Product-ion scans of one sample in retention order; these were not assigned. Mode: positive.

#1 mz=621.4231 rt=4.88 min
m/z=74.0971 | i=1.000; m/z=147.1857 | i=0.106; m/z=183.1624 | i=0.514; m/z=185.1591 | i=0.118; m/z=220.9204 | i=0.030; m/z=621.4166 | i=0.049

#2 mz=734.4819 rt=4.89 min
m/z=74.0971 | i=1.000; m/z=147.1853 | i=0.135; m/z=176.8049 | i=0.035; m/z=183.1625 | i=0.522; m/z=185.1594 | i=0.547; m/z=296.2270 | i=0.037; m/z=303.3175 | i=0.072; m/z=506.1255 | i=0.034; m/z=515.1543 | i=0.037

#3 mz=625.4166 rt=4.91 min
m/z=50.9492 | i=0.045; m/z=74.0971 | i=1.000; m/z=79.8876 | i=0.049; m/z=96.0818 | i=0.049; m/z=138.1111 | i=0.053; m/z=147.1856 | i=0.102; m/z=183.1623 | i=0.249; m/z=185.1591 | i=0.334; m/z=517.7480 | i=0.044

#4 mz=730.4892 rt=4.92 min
m/z=57.0342 | i=0.115; m/z=59.0499 | i=0.026; m/z=74.0971 | i=0.997; m/z=99.0812 | i=0.025; m/z=147.1857 | i=0.141; m/z=157.1223 | i=0.034; m/z=183.1624 | i=1.000; m/z=185.1596 | i=0.185; m/z=222.7823 | i=0.035; m/z=292.2276 | i=0.060
m/z=294.2236 | i=0.028; m/z=401.2932 | i=0.029; m/z=403.2891 | i=0.031

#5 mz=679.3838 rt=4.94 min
m/z=74.0971 | i=0.982; m/z=122.0332 | i=0.049; m/z=129.8648 | i=0.048; m/z=132.0552 | i=1.000; m/z=134.0526 | i=0.234; m/z=167.7962 | i=0.044; m/z=183.1625 | i=0.234; m/z=205.1442 | i=0.129; m/z=207.1407 | i=0.056; m/z=241.1197 | i=0.149
m/z=243.1175 | i=0.062; m/z=315.8759 | i=0.050; m/z=330.1999 | i=0.059; m/z=350.1877 | i=0.084; m/z=352.1836 | i=0.107

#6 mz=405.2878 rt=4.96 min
m/z=57.0706 | i=0.035; m/z=74.0971 | i=1.000; m/z=105.0703 | i=0.550; m/z=183.1635 | i=0.031; m/z=185.1599 | i=0.047; m/z=300.2828 | i=0.021; m/z=303.3335 | i=0.035

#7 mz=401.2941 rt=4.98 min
m/z=74.0971 | i=1.000; m/z=147.1858 | i=0.036; m/z=183.1623 | i=0.118; m/z=217.2719 | i=0.035

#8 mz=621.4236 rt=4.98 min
m/z=74.0971 | i=1.000; m/z=147.1859 | i=0.122; m/z=183.1625 | i=0.598; m/z=185.1593 | i=0.148; m/z=225.1657 | i=0.023; m/z=621.4186 | i=0.141

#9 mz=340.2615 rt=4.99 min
m/z=57.0706 | i=0.109; m/z=74.0971 | i=1.000; m/z=76.0399 | i=0.025; m/z=98.9846 | i=0.418; m/z=155.0469 | i=0.054

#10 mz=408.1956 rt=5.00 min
m/z=74.0971 | i=0.370; m/z=119.0731 | i=0.108; m/z=128.0321 | i=0.067; m/z=159.9499 | i=0.057; m/z=190.0978 | i=0.064; m/z=235.1571 | i=0.174; m/z=261.1719 | i=0.075; m/z=266.0602 | i=0.116; m/z=303.3363 | i=0.113; m/z=364.1689 | i=1.000
m/z=364.2168 | i=0.118

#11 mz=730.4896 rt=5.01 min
m/z=74.0971 | i=0.887; m/z=147.1859 | i=0.132; m/z=183.1625 | i=1.000; m/z=185.1593 | i=0.189; m/z=292.2273 | i=0.046; m/z=294.2232 | i=0.027; m/z=303.3258 | i=0.044

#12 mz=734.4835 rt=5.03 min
m/z=59.0498 | i=0.028; m/z=74.0970 | i=1.000; m/z=75.1004 | i=0.037; m/z=147.1857 | i=0.110; m/z=183.1623 | i=0.440; m/z=184.1647 | i=0.030; m/z=185.1595 | i=0.405; m/z=442.8577 | i=0.031

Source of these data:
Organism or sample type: Bacillus subtilis
Treatment: sulfamethoxazole
Dataset: ChemProp2-Xenobiotic Metabolism
Tags: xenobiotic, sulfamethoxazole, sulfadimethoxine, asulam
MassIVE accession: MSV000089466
